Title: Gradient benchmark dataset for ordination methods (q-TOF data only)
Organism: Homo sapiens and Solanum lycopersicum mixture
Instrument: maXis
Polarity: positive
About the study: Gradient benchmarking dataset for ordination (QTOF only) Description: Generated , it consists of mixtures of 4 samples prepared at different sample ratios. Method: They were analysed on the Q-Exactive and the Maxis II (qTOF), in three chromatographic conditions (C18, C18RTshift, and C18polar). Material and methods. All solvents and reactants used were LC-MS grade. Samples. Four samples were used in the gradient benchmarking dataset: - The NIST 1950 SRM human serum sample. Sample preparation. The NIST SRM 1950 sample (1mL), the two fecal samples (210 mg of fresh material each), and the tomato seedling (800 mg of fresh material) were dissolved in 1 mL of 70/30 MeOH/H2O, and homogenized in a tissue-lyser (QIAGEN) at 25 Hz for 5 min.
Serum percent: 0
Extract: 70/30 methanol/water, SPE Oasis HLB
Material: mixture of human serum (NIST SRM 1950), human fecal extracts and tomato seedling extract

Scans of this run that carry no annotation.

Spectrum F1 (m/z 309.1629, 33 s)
129.0254;17.7
151.0381;9.8
169.0497;4.9
173.0544;6.7
181.0488;85.4
182.0535;11.9
202.0602;5.4
215.0327;4.9
220.0376;11.0
225.0756;87.8
226.0780;9.1
231.0657;50.0
232.0718;5.3
242.0561;13.8
260.0681;30.4
263.0735;5.9
275.0916;100.0
276.0939;15.7

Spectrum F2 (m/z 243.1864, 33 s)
102.0889;50.0
110.0705;14.5
120.0772;28.0
123.0401;18.1
123.1168;21.3
138.0611;11.0
141.1068;17.1
145.0479;21.1
156.1368;40.3
170.0632;21.1
170.1590;10.4
197.0702;100.0
198.0777;11.7
202.1093;13.5
203.1107;10.7
215.0825;79.0
216.0857;19.0
225.1632;14.6

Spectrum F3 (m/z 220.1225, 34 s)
131.0673;8.6
133.0516;10.3
134.0630;11.0
135.0621;10.2
136.0656;12.2
137.0451;8.9
146.0926;11.2
148.0351;11.7
148.0616;100.0
149.0580;10.8
160.0590;13.0
161.0716;12.3
163.0599;11.3
164.0672;9.1
178.0462;10.7
202.1046;12.6
218.0773;11.2
220.1216;34.3

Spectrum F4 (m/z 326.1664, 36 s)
107.0481;30.9
110.0728;5.4
120.0776;4.2
136.0605;10.1
148.0598;44.7
152.9976;3.1
186.0968;3.9
189.0781;4.2
202.1063;9.4
203.1136;5.1
204.1213;4.6
218.0997;3.1
220.1199;100.0
221.1234;16.7
222.1276;6.2
263.1238;3.2
324.2444;3.9
326.1627;9.1

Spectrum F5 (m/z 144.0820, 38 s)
89.0376;12.2
91.0519;28.3
102.0485;3.8
103.0546;10.9
104.0521;4.0
112.0274;5.0
113.0280;5.5
115.0262;5.2
115.0536;100.0
116.0546;14.5
117.0574;57.1
118.0584;6.1
118.0766;12.2
126.0449;11.0
127.0536;12.3
128.0492;7.3
129.0532;3.8
142.0645;31.0

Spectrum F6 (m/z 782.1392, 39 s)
144.0800;100.0
145.0830;11.6
161.1057;10.1
622.0290;19.2
623.0334;2.4

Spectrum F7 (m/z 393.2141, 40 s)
120.0825;6.3
139.0389;6.8
144.0783;12.2
149.0222;9.7
153.0177;26.2
163.0374;10.6
165.0580;9.1
177.0583;6.4
179.0288;12.0
191.0689;7.5
209.0438;7.7
223.0600;100.0
224.0641;21.3
247.0609;11.9
275.0597;5.8
287.0501;11.2
303.0483;7.8
393.2091;94.6

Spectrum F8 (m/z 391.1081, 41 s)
127.0348;6.3
139.0364;13.7
149.0217;7.2
153.0169;35.4
163.0382;6.7
165.0529;9.3
177.0553;6.2
179.0333;15.0
179.0717;5.6
191.0715;5.7
195.0658;6.1
223.0593;100.0
224.0634;9.7
247.0638;12.9
275.0542;10.9
276.0613;9.4
287.0567;12.7
303.0576;6.7

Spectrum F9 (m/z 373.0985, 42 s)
153.0179;35.6
159.0874;10.0
171.0273;7.1
177.0535;12.9
205.0494;7.7
223.0583;100.0
246.9235;7.1
247.9324;21.8
267.0649;47.3
269.9357;9.5
287.0249;7.3
287.0542;66.6
287.9469;8.2
288.0571;18.6
295.0606;21.7
312.0598;16.3
313.0759;10.9
353.9589;7.6

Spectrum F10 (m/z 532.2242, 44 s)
143.0365;5.2
231.0675;8.2
265.0837;6.6
275.0576;5.1
275.0928;17.5
293.0826;6.0
294.0857;3.6
297.1133;9.3
319.0847;6.9
325.1094;3.7
326.1117;3.9
342.1067;9.4
351.0895;6.1
357.1440;4.6
473.1423;100.0
474.1493;18.2
475.1545;6.0
532.2191;7.0

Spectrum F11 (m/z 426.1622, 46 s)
120.0833;11.2
149.0636;6.7
226.1178;9.2
242.0815;6.8
254.0791;44.1
260.0891;11.7
267.0891;9.0
270.0806;6.6
272.0905;16.6
273.1074;12.3
285.1012;11.4
302.1041;7.2
303.0963;6.7
390.1461;11.3
406.1372;8.5
408.1471;45.1
424.1511;7.9
426.1562;100.0

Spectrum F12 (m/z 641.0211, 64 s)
103.0575;4.8
292.1125;5.4
371.9528;5.7
373.9754;5.3
389.0863;5.2
455.9924;8.7
518.0286;5.5
538.0261;7.2
540.0006;7.0
562.0085;6.3
582.0129;9.2
602.0215;100.0
603.0309;18.1
619.9523;5.9
622.0133;5.4
637.9817;6.1

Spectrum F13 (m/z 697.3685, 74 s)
602.0150;4.5
622.0208;6.8
641.0076;2.7
697.3622;100.0

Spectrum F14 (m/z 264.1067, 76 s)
107.0484;4.2
122.0715;3.7
170.0601;4.9
182.0493;5.6
208.1201;5.3
213.9773;6.2
218.0454;3.6
218.0959;5.9
228.0806;4.6
236.1040;10.9
241.9699;3.7
264.1039;100.0

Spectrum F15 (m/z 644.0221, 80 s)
337.2083;5.9
339.2192;6.6
371.9747;6.7
435.9801;6.2
455.9797;10.1
518.0030;17.0
538.0052;5.7
541.9962;9.4
582.0268;6.5
601.8754;5.5
602.0200;100.0
603.0045;7.5
617.9609;7.8
619.9630;8.3
622.0126;5.9
637.9505;7.0
639.9728;6.3
641.2905;6.2

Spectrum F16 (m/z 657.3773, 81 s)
95.0832;75.4
191.0204;72.9
317.1209;67.8
377.0520;75.4
602.0348;92.4
654.3411;78.0
655.3334;100.0

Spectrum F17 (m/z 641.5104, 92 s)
256.0487;7.2
351.9635;5.4
393.9802;9.6
455.9923;8.7
492.0969;5.4
518.0005;7.6
519.9942;7.3
538.0214;5.8
540.0058;9.9
562.0217;6.2
582.0174;15.7
599.9454;5.0
602.0222;100.0
603.0258;18.5
617.9614;6.4
622.0292;6.8
637.9741;6.7
639.9667;10.7

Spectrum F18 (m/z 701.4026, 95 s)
181.0384;3.7
298.0776;3.0
602.0175;3.9
622.0221;8.0
644.0080;13.4
698.3623;6.5
701.3925;100.0

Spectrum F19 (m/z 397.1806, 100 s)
91.0547;4.9
115.9559;5.7
118.0648;15.6
133.9700;17.6
144.0793;11.0
146.0961;8.5
151.9822;6.9
164.0692;10.0
165.0718;4.1
182.0476;5.0
190.0856;80.8
191.0881;10.5
266.1070;7.0
337.2006;4.2
351.1709;100.0
352.1736;21.1
373.9579;5.8
375.9623;4.3

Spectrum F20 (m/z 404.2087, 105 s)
120.0746;22.0
149.9872;18.9
166.0512;18.9
180.0663;22.6
192.0640;18.2
193.0732;100.0
229.0997;19.3
231.0559;25.0
259.1224;20.9
261.1004;21.1
263.1155;18.5
303.1399;18.5
305.1508;21.5
331.9477;19.3
335.1058;29.0
337.1978;18.5
338.1273;40.2
371.1696;19.6

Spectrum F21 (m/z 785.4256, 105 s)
332.0382;57.2
597.8646;55.9
622.0409;100.0

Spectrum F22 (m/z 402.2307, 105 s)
115.9545;93.8
131.9715;94.0
133.9697;100.0
148.9631;47.2
151.9805;88.1
207.0510;52.8
246.9260;48.2
247.9324;49.8
248.9225;38.9
258.1130;41.3
261.1301;52.8
277.1007;55.8
305.1555;51.8
311.9348;39.3
339.2238;68.7
373.9736;46.2
375.1927;39.9
391.9792;43.2

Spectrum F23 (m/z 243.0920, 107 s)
91.0520;8.2
130.0623;9.4
145.0776;18.9
146.0850;5.7
152.0609;6.8
155.0488;10.9
157.0632;6.4
170.0710;15.7
171.0437;7.3
171.0738;7.0
172.0867;91.7
190.0978;9.2
198.0645;100.0
199.0397;9.7
199.0696;11.1
216.0750;52.9
217.0830;9.9
243.0881;33.4

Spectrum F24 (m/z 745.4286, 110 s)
112.0986;2.2
622.0405;4.5
705.9791;2.8
745.4196;100.0

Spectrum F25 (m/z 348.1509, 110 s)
91.0496;4.8
107.0468;23.8
136.0598;100.0
137.0632;11.1
181.1044;4.9
242.1022;23.0
243.0892;17.3
331.9604;4.4
337.0161;5.2
348.1530;6.2

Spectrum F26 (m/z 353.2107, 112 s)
136.0756;10.6
137.0820;6.4
150.0975;5.2
174.9971;5.2
193.0969;8.4
196.0953;100.0
197.1039;18.7
226.0031;5.0
247.9323;13.3
265.9391;5.0
332.2320;5.0
334.1481;5.0

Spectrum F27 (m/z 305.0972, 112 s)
91.0544;4.5
97.0655;5.9
105.0319;4.6
109.0428;4.8
110.0993;4.6
136.1124;5.6
188.0936;4.8
229.1324;7.9
231.0982;9.9
259.0854;100.0
260.0887;18.6
277.0984;36.9
278.1017;4.7

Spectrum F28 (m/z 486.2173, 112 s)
133.0658;6.3
150.0561;13.6
180.1000;6.0
203.0724;6.6
217.0833;6.1
287.0861;6.8
291.1051;10.1
292.1057;6.3
308.1071;12.3
320.0759;6.9
336.1029;12.4
345.1006;7.2
373.0979;7.5
383.1084;7.9
412.0840;7.9
427.1398;100.0
428.1415;23.3
486.2177;6.5

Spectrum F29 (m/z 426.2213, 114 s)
89.0447;78.4
95.0794;76.6
127.0356;75.7
133.0817;69.4
189.0434;79.3
195.1340;69.4
204.1737;74.8
271.1247;100.0
305.1436;82.9
375.1945;87.4
391.1963;96.4
424.2060;70.3

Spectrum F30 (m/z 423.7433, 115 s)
160.0705;66.8
163.0428;63.0
188.0706;47.0
189.0409;94.5
202.1018;49.2
233.0695;73.5
243.1186;64.1
251.0802;70.7
263.0782;53.6
285.0899;59.7
321.1165;84.0
331.1726;100.0
347.1687;52.5
349.1815;61.9
375.2116;77.3
391.1935;95.0
393.2083;90.6
407.2031;49.7
